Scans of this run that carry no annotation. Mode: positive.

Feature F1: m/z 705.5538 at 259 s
major [> 25 %]:
86.1033 / 125.0056 / 184.0785
minor [≤ 25 %]:
185.0802

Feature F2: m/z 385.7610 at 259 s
major [> 25 %]:
81.0764 / 82.0723 / 86.1025 / 136.9355 / 154.9487 / 162.9454 / 171.0160 / 172.9585 / 180.9610 / 198.9734 / 216.9804 / 240.0385 / 258.0465 / 365.2450
minor [≤ 25 %]:
84.9699 / 104.1205 / 105.0738 / 107.0921 / 117.0762 / 118.9272 / 119.0907 / 136.9907 / 143.0339 / 178.9764 / 184.0712 / 236.2511 / 258.1522 / 329.2197

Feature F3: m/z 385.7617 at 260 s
major [> 25 %]:
81.0744 / 86.1033 / 93.0759 / 104.1142 / 105.0496 / 118.9253 / 154.9493 / 162.9497 / 172.9530 / 180.9614 / 184.0778 / 190.9658 / 198.9732 / 216.9816 / 236.2422 / 250.2511
minor [≤ 25 %]:
82.0695 / 85.0369 / 88.0449 / 92.0638 / 136.9360 / 137.0136 / 139.0347 / 145.1083 / 167.0089 / 217.0936 / 297.0703 / 366.1339

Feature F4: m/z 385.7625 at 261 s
major [> 25 %]:
81.0791 / 86.1023 / 104.1119 / 136.9361 / 139.0372 / 154.9439 / 162.9511 / 180.9614 / 190.9686 / 198.9725 / 216.9815 / 236.2404 / 365.2459
minor [≤ 25 %]:
84.0903 / 96.0145 / 100.0323 / 105.0752 / 118.9291 / 153.0072 / 170.1128 / 172.9547 / 184.0701 / 192.9731 / 212.9204 / 217.9930 / 266.0126 / 356.2427 / 365.7409

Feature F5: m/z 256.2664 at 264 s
major [> 25 %]:
256.2664
minor [≤ 25 %]:
74.9450 / 74.9825 / 79.0628 / 84.0770 / 84.0919 / 84.9653 / 88.0804 / 91.0659 / 95.0928 / 108.0301 / 114.9518 / 126.1316 / 151.9427 / 161.9441 / 165.0686 / 176.9404 / 187.0048 / 190.9675 / 200.9673 / 202.8957 / 217.8859 / 234.9479 / 238.2552 / 239.2609 / 251.1278 / 252.9475

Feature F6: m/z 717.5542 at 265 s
major [> 25 %]:
184.0775
minor [≤ 25 %]:
86.1036 / 125.0054 / 185.0800

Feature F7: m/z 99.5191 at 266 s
major [> 25 %]:
97.0169 / 98.0150
minor [≤ 25 %]:
77.0197 / 86.0081 / 88.0095 / 92.9552

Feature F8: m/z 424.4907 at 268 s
major [> 25 %]:
172.9585 / 424.4862
minor [≤ 25 %]:
83.0937 / 85.0353 / 85.1093 / 86.1041 / 88.0456 / 98.9901 / 104.1143 / 108.0932 / 110.1092 / 110.9791 / 126.8418 / 128.9897 / 138.9682 / 154.9467 / 174.9223 / 183.9246 / 184.0775 / 190.9682 / 198.9699 / 215.0240 / 216.9763 / 228.9826 / 264.2667 / 313.2400 / 338.1709 / 341.2450

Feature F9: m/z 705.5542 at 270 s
major [> 25 %]:
86.1035 / 125.0054 / 184.0776
minor [≤ 25 %]:
185.0806

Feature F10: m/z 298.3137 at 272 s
major [> 25 %]:
298.3136
minor [≤ 25 %]:
108.9384 / 119.0922 / 136.0903 / 158.1903 / 158.9348 / 197.1360 / 250.9368 / 256.2664 / 256.8635 / 265.0110 / 266.9517

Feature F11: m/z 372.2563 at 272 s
major [> 25 %]:
154.9480 / 216.9824
minor [≤ 25 %]:
79.0608 / 81.0589 / 86.1089 / 96.0879 / 104.1136 / 115.1390 / 118.9259 / 148.0417 / 158.0406 / 162.9523 / 164.0027 / 172.9536 / 180.9613 / 184.0786 / 190.9673 / 198.9745 / 240.0357 / 250.2538 / 263.1595 / 312.1966 / 333.2145 / 351.7002 / 352.3623 / 363.2537 / 370.3612 / 372.2588

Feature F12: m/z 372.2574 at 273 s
major [> 25 %]:
79.0625 / 82.0717 / 104.1131 / 118.9262 / 136.9341 / 154.9456 / 162.9527 / 167.0455 / 172.9551 / 180.9632 / 190.9656 / 198.9704 / 216.9830 / 245.1420 / 250.2572 / 258.0422 / 352.3616 / 372.2555
minor [≤ 25 %]:
98.9847 / 139.0430 / 139.1013 / 184.0772 / 189.9568 / 203.1496 / 213.9672 / 225.9824 / 237.2407 / 363.2428

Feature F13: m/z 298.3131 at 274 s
major [> 25 %]:
298.3137
minor [≤ 25 %]:
86.0994 / 91.0670 / 92.9542 / 135.1275 / 176.9432 / 183.1237 / 186.1856 / 210.9632 / 230.9507 / 256.2589

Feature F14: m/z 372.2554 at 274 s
major [> 25 %]:
79.0607 / 86.1023 / 104.1140 / 118.9260 / 136.9361 / 158.0439 / 162.9515 / 172.9544 / 180.9594 / 184.0793 / 190.9678 / 198.9727 / 216.9791 / 250.2559
minor [≤ 25 %]:
82.0536 / 82.0705 / 84.0899 / 93.0762 / 96.0836 / 154.9459 / 166.0619 / 173.0224 / 199.9756 / 231.9681 / 234.9896 / 245.1455 / 248.1375 / 332.0408

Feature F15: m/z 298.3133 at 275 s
major [> 25 %]:
298.3105
minor [≤ 25 %]:
81.0821 / 83.0924 / 84.9657 / 136.9369 / 154.9445 / 158.9327 / 163.9914 / 170.9274 / 171.1214 / 172.9544 / 181.0897 / 194.9408 / 217.9163 / 228.8950 / 233.9047 / 256.2659 / 296.2865

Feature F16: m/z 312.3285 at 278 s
major [> 25 %]:
312.3299
minor [≤ 25 %]:
83.0970 / 96.0530 / 112.9575 / 116.9761 / 140.9903 / 176.9113 / 190.9247 / 204.1037 / 206.8904 / 270.2822 / 277.8565

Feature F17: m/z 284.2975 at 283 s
major [> 25 %]:
84.0882 / 284.2969
minor [≤ 25 %]:
75.0703 / 79.0602 / 81.0748 / 83.0926 / 92.9509 / 95.0899 / 98.1033 / 110.1054 / 110.9674 / 115.9671 / 118.9852 / 123.1259 / 131.0074 / 132.9984 / 194.1959 / 201.0409 / 203.0356 / 213.2452 / 224.8802 / 238.8778 / 251.9078 / 263.9158 / 266.2850 / 267.2896 / 268.2675 / 271.9103

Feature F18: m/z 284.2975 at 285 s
major [> 25 %]:
84.0888 / 284.2983
minor [≤ 25 %]:
81.0782 / 83.0915 / 85.0940 / 85.1087 / 86.0673 / 92.0635 / 92.9540 / 95.0926 / 97.1095 / 98.1037 / 104.9517 / 110.0518 / 111.0907 / 116.9737 / 134.9847 / 137.1369 / 150.9965 / 154.1635 / 162.8661 / 162.9285 / 200.2055 / 210.1042 / 238.2584 / 251.9003 / 266.2870 / 268.3016

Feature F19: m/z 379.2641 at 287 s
major [> 25 %]:
104.1158 / 136.9359 / 154.9465 / 162.9513 / 180.9571 / 184.0762 / 190.9673 / 198.9713 / 216.9858 / 264.2704
minor [≤ 25 %]:
82.0762 / 86.1028 / 96.0888 / 102.9361 / 118.9250 / 118.9938 / 144.0771 / 144.9837 / 158.0404 / 172.9570 / 175.0022 / 185.0828 / 212.1166 / 212.8436 / 222.2236 / 252.1519 / 261.0775 / 358.2591

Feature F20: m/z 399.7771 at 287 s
major [> 25 %]:
79.0624 / 86.1036 / 136.9357 / 154.9438 / 172.9567 / 180.9618 / 184.0819 / 190.9652 / 198.9742 / 216.9823 / 264.2695 / 265.2750
minor [≤ 25 %]:
82.0729 / 104.1146 / 105.0513 / 105.0759 / 118.9281 / 123.1216 / 125.0034 / 139.0333 / 162.9542 / 234.9885 / 252.1544 / 258.0371 / 270.1671 / 366.7533 / 379.2695 / 379.7632

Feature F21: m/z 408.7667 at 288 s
major [> 25 %]:
86.1032 / 125.0048 / 184.0770
minor [≤ 25 %]:
81.0772 / 98.9917 / 102.0991 / 105.0776 / 106.0544 / 108.0750 / 118.9252 / 132.9733 / 154.9503 / 165.0129 / 171.0239 / 172.0306 / 186.0834 / 199.0725 / 206.0538 / 208.0628 / 216.9806 / 220.0134 / 220.0378 / 220.9401 / 227.0882 / 258.0038 / 258.0458 / 260.0150 / 264.2785

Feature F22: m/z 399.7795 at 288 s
major [> 25 %]:
79.0600 / 86.1050 / 93.0730 / 154.9455 / 172.9571 / 180.9625 / 184.0793 / 190.9651 / 198.9718 / 216.9829 / 264.2715 / 379.2638
minor [≤ 25 %]:
81.0763 / 91.0596 / 95.0909 / 96.0859 / 104.1131 / 105.0533 / 136.9401 / 162.9564 / 167.0439 / 252.1549 / 258.0443 / 261.1102 / 261.1523 / 370.7746 / 379.7693 / 388.2680

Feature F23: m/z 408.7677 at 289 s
major [> 25 %]:
86.1029 / 98.9910 / 125.0044 / 180.9633 / 184.0780 / 258.0067
minor [≤ 25 %]:
79.0626 / 80.0528 / 87.1083 / 114.9764 / 124.9857 / 136.9340 / 139.0270 / 142.9929 / 154.9450 / 154.9964 / 162.0438 / 163.0187 / 167.0113 / 171.0047 / 178.0210 / 181.8489 / 185.0804 / 193.0045 / 198.9744 / 216.9921 / 220.0327 / 236.9515

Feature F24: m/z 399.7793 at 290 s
major [> 25 %]:
86.1046 / 104.1137 / 118.9273 / 154.9456 / 162.9533 / 172.9573 / 180.9634 / 184.0768 / 190.9671 / 198.9714 / 216.9839 / 234.9931 / 240.0363 / 252.1514 / 258.0390 / 264.2703 / 379.2670
minor [≤ 25 %]:
83.9836 / 125.0080 / 136.9333 / 139.0370 / 152.0405 / 164.9719 / 194.9606 / 243.1536 / 261.1577 / 265.2762 / 370.2598

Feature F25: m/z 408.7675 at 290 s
major [> 25 %]:
86.1052 / 125.0064 / 184.0769
minor [≤ 25 %]:
82.0721 / 84.0973 / 98.9930 / 102.0997 / 104.1142 / 109.1054 / 116.9920 / 142.0287 / 153.0234 / 155.0131 / 156.0051 / 169.0212 / 180.0356 / 185.0782 / 190.9660 / 193.0175 / 196.0374 / 198.9729 / 206.0477 / 252.0719 / 252.1555 / 258.0024 / 264.2667 / 274.0757 / 311.1942

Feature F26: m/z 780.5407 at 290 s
major [> 25 %]:
184.0775
minor [≤ 25 %]:
86.1042 / 104.1144 / 125.0050 / 185.0811

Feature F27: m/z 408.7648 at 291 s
major [> 25 %]:
86.1040 / 125.0060 / 184.0769
minor [≤ 25 %]:
93.0758 / 94.0708 / 96.0862 / 98.9910 / 102.0978 / 105.0522 / 119.9916 / 131.0081 / 140.9914 / 154.9450 / 156.0052 / 172.9568 / 187.9921 / 192.0131 / 196.0308 / 198.9733 / 200.9403 / 216.9418 / 216.9811 / 247.0183 / 247.0811 / 252.1451 / 258.0081 / 371.2681 / 379.2332

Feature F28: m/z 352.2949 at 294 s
major [> 25 %]:
86.1040 / 125.0060 / 184.0766 / 264.2692
minor [≤ 25 %]:
80.0572 / 82.0718 / 87.1110 / 94.0708 / 95.0784 / 96.0871 / 98.9912 / 102.0950 / 109.0949 / 109.1102 / 135.1255 / 159.0660 / 184.2127 / 185.0783 / 250.2521 / 265.2795 / 308.8673 / 333.8716

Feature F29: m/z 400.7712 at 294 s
major [> 25 %]:
86.1039 / 125.0070 / 184.0778 / 190.9646 / 198.9748 / 216.9813 / 264.2696
minor [≤ 25 %]:
96.0872 / 98.9910 / 102.0985 / 104.1123 / 116.9912 / 118.9280 / 131.0037 / 146.0113 / 158.0405 / 169.0217 / 180.9622 / 181.9636 / 205.9451 / 222.9796 / 227.9952 / 236.9921 / 252.1669 / 258.0013 / 265.2744 / 370.2704 / 379.2632

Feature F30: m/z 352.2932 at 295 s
major [> 25 %]:
86.1032 / 125.0048 / 184.0771 / 264.2726
minor [≤ 25 %]:
79.0655 / 80.0567 / 81.0657 / 82.0713 / 95.0801 / 96.0911 / 98.9910 / 104.1127 / 184.0458 / 185.0812 / 265.2749

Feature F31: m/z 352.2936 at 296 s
major [> 25 %]:
82.0724 / 86.1035 / 98.9906 / 125.0050 / 184.0777 / 264.2726
minor [≤ 25 %]:
77.0463 / 79.0596 / 80.0555 / 81.0646 / 96.0873 / 104.1130 / 185.0867 / 265.2729 / 343.7951

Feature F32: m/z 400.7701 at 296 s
major [> 25 %]:
86.1046 / 125.0072 / 184.0774
minor [≤ 25 %]:
79.0635 / 82.0754 / 98.9875 / 102.0985 / 104.1141 / 136.9382 / 142.9813 / 154.9475 / 157.0025 / 162.9535 / 174.0304 / 180.9585 / 184.0297 / 185.0769 / 190.9695 / 195.0327 / 198.9747 / 216.9835 / 220.9644 / 242.0120 / 258.0060 / 264.2473 / 264.2732 / 379.2610 / 379.7576

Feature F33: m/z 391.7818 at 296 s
major [> 25 %]:
86.1034 / 136.9360 / 162.9517 / 172.9565 / 180.9647 / 190.9682 / 198.9728 / 216.9827 / 362.2584 / 371.2656
minor [≤ 25 %]:
79.0625 / 82.0680 / 93.0771 / 102.9350 / 104.1141 / 105.0500 / 118.9259 / 154.9483 / 184.0734 / 185.0491 / 234.9906 / 240.0320 / 253.1571 / 258.0472 / 264.2721 / 265.2805 / 362.7603 / 371.7729

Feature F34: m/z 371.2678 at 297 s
major [> 25 %]:
79.0594 / 83.0940 / 104.1132 / 136.9343 / 154.9472 / 162.9537 / 172.9570 / 180.9540 / 190.9629 / 198.9710 / 216.9825 / 235.0007 / 264.2700
minor [≤ 25 %]:
81.0775 / 82.0723 / 86.1052 / 91.0619 / 95.0585 / 106.9987 / 109.1095 / 118.9256 / 150.0411 / 166.0694 / 184.0838 / 200.9754 / 239.8203 / 240.0415 / 258.0456

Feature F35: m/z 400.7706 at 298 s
major [> 25 %]:
86.1022 / 104.1115 / 125.0029 / 180.9617 / 184.0787 / 216.9826 / 264.2733
minor [≤ 25 %]:
81.0794 / 93.0752 / 102.0967 / 119.0932 / 143.0087 / 149.0344 / 155.0037 / 167.9981 / 169.0010 / 169.0229 / 172.9581 / 185.0772 / 190.9699 / 198.9719 / 199.9425 / 208.9384 / 236.0379 / 270.0211 / 379.2631 / 380.7770 / 389.2675

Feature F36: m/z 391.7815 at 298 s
major [> 25 %]:
79.0602 / 86.1025 / 91.0662 / 104.1126 / 136.9349 / 154.9442 / 162.9508 / 172.9577 / 180.9604 / 184.0761 / 190.9691 / 198.9690 / 216.9818 / 264.2675 / 362.2682 / 362.7651 / 371.2679 / 371.7708 / 380.2793
minor [≤ 25 %]:
81.0771 / 82.0713 / 118.9265 / 125.0060 / 217.9905 / 222.0169 / 240.0364 / 248.1525 / 258.0439

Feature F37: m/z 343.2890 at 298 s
major [> 25 %]:
86.1035 / 125.0054 / 184.0784 / 264.2724
minor [≤ 25 %]:
78.0440 / 80.0576 / 81.0714 / 82.0714 / 88.0822 / 93.0823 / 96.9198 / 98.9897 / 104.1117 / 185.1505 / 186.0858 / 229.0312 / 250.2546 / 253.9067 / 256.2599 / 265.2694 / 290.9146 / 336.9056 / 341.1901 / 341.2192 / 341.3547

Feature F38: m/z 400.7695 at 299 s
major [> 25 %]:
86.1035 / 125.0062 / 184.0775
minor [≤ 25 %]:
81.0769 / 82.0725 / 102.0986 / 104.1161 / 105.0493 / 118.9258 / 136.9346 / 140.9900 / 154.9432 / 155.0207 / 159.0081 / 162.9484 / 172.9575 / 180.9592 / 181.0472 / 182.0137 / 185.0737 / 198.0065 / 198.9699 / 201.9382 / 216.9793 / 220.0349 / 239.9982 / 259.9997 / 264.2698

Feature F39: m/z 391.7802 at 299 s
major [> 25 %]:
79.0617 / 86.1048 / 118.9271 / 136.9384 / 154.9465 / 162.9513 / 172.9570 / 180.9625 / 190.9674 / 198.9722 / 216.9827 / 264.2747 / 371.2713
minor [≤ 25 %]:
104.1152 / 109.1063 / 119.0921 / 139.0387 / 149.0290 / 163.9711 / 184.0760 / 217.9931 / 235.0004 / 258.0427 / 265.2762 / 336.2302 / 349.2550 / 362.2615 / 362.7609

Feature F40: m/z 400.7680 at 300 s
major [> 25 %]:
86.1044 / 125.0056 / 184.0781
minor [≤ 25 %]:
85.0344 / 91.0588 / 93.0773 / 95.0861 / 102.0972 / 104.1136 / 108.0900 / 136.9372 / 140.9890 / 143.0149 / 149.0373 / 153.0251 / 155.0069 / 157.0099 / 170.0184 / 184.0095 / 193.0106 / 198.0202 / 198.9734 / 216.9850 / 230.0781 / 239.0706 / 252.0603 / 260.0189 / 339.2287

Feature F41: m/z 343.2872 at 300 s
major [> 25 %]:
98.9913 / 125.0063 / 184.0785 / 264.2704 / 341.3669
minor [≤ 25 %]:
79.0587 / 80.0586 / 81.0749 / 82.0705 / 86.1031 / 91.0627 / 95.0808 / 105.0499 / 166.0766 / 185.0015 / 208.2046 / 211.0595 / 217.1092 / 259.1776 / 265.1936 / 265.2752 / 280.2626 / 340.6628 / 340.7817 / 341.3216

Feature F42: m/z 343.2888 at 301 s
major [> 25 %]:
86.1026 / 125.0046 / 184.0770 / 264.2763
minor [≤ 25 %]:
81.0646 / 82.0797 / 83.0731 / 87.1097 / 89.0847 / 95.0849 / 98.9965 / 126.0038 / 163.0180 / 185.0857 / 191.0654 / 199.9990 / 222.2194 / 236.2376 / 250.2522 / 265.2534 / 265.2764 / 341.3646

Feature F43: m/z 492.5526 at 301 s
major [> 25 %]:
492.5512
minor [≤ 25 %]:
83.0916 / 85.1087 / 86.1046 / 98.1103 / 102.9344 / 107.0956 / 111.1235 / 116.9956 / 125.0068 / 139.8942 / 140.9281 / 152.9766 / 153.9602 / 162.9509 / 176.9506 / 180.9659 / 185.0839 / 190.9703 / 198.9742 / 205.9241 / 230.0277 / 240.0404 / 242.2877 / 258.0394 / 266.2756 / 274.9912 / 308.9044

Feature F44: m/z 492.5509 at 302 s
major [> 25 %]:
492.5501
minor [≤ 25 %]:
82.0719 / 83.0943 / 85.1072 / 86.1032 / 97.1088 / 106.0755 / 136.9348 / 140.9914 / 149.1023 / 159.1198 / 184.0792 / 190.9658 / 194.0315 / 216.9831 / 234.9395 / 239.9488 / 252.1509 / 277.0503 / 293.9202 / 296.3351 / 299.3555 / 300.3446 / 307.1256 / 370.2655 / 413.2403 / 489.5314 / 490.5296

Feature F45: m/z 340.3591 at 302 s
major [> 25 %]:
88.0810 / 95.0902 / 135.1250 / 184.0793 / 338.3454 / 340.3615
minor [≤ 25 %]:
82.9529 / 83.0926 / 84.0921 / 86.0673 / 86.1037 / 97.0734 / 98.9914 / 100.0830 / 104.0987 / 105.0513 / 121.1114 / 125.0034 / 128.1108 / 135.0121 / 139.1161 / 149.1099 / 163.1492 / 199.1911 / 212.2069 / 237.2255 / 264.2736 / 320.3457

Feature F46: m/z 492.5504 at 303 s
major [> 25 %]:
492.5499
minor [≤ 25 %]:
79.0599 / 81.0804 / 83.0916 / 86.1034 / 95.0759 / 97.1071 / 123.1084 / 151.0078 / 162.9494 / 169.0907 / 172.9573 / 173.0447 / 181.0356 / 190.9662 / 236.9873 / 237.0790 / 248.2490 / 249.1429 / 262.9427 / 309.2812 / 317.1214 / 338.1181 / 361.1931 / 436.2260 / 489.5122 / 490.5332 / 490.7092

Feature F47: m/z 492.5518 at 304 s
major [> 25 %]:
492.5484
minor [≤ 25 %]:
83.0933 / 85.0360 / 85.1091 / 86.1061 / 87.1066 / 104.1111 / 109.1092 / 147.1225 / 155.0265 / 173.0993 / 182.0429 / 184.0739 / 213.0417 / 239.0827 / 243.2902 / 250.0716 / 270.3175 / 273.1042 / 305.1319 / 351.2551 / 361.1958 / 362.2000 / 371.7626 / 372.7553 / 474.3162 / 489.4868 / 490.2713

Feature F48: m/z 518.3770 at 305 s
major [> 25 %]:
249.0699 / 305.1317 / 361.1952 / 362.1953 / 417.2557 / 473.3177
minor [≤ 25 %]:
93.0758 / 173.0423 / 174.0453 / 180.9630 / 184.0798 / 207.0023 / 250.0713 / 251.0793 / 306.1325 / 361.1348 / 361.3562 / 363.2115 / 417.1713 / 418.2570 / 474.3273 / 475.3415 / 518.3799

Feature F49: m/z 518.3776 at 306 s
major [> 25 %]:
249.0713 / 305.1321 / 361.1957 / 417.2598
minor [≤ 25 %]:
91.0637 / 105.0787 / 147.1234 / 148.1234 / 173.0417 / 250.0787 / 305.0887 / 306.1389 / 361.1405 / 362.2008 / 418.2573 / 473.3174 / 474.3199

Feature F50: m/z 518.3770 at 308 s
major [> 25 %]:
249.0703 / 305.1329 / 361.1956 / 417.2577
minor [≤ 25 %]:
81.0775 / 86.1029 / 95.0935 / 96.0963 / 109.1067 / 135.1257 / 173.0426 / 250.0724 / 306.1264 / 362.1925 / 363.2021 / 418.2692 / 473.3186 / 474.3322

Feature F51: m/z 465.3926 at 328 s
major [> 25 %]:
465.3948
minor [≤ 25 %]:
105.0406 / 145.0313 / 149.0197 / 150.0667 / 152.1595 / 175.9065 / 184.1364 / 185.0098 / 186.0028 / 192.9604 / 242.2870 / 270.3152 / 299.8048 / 447.2035

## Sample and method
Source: Mus musculus
Instrument: impact
Material: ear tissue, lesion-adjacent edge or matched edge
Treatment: uninfected control
Extract: organic (dichloromethane:methanol 3:1)
Time: 8 weeks post-infection
Title: Leishmania major ear infection Apr 2017
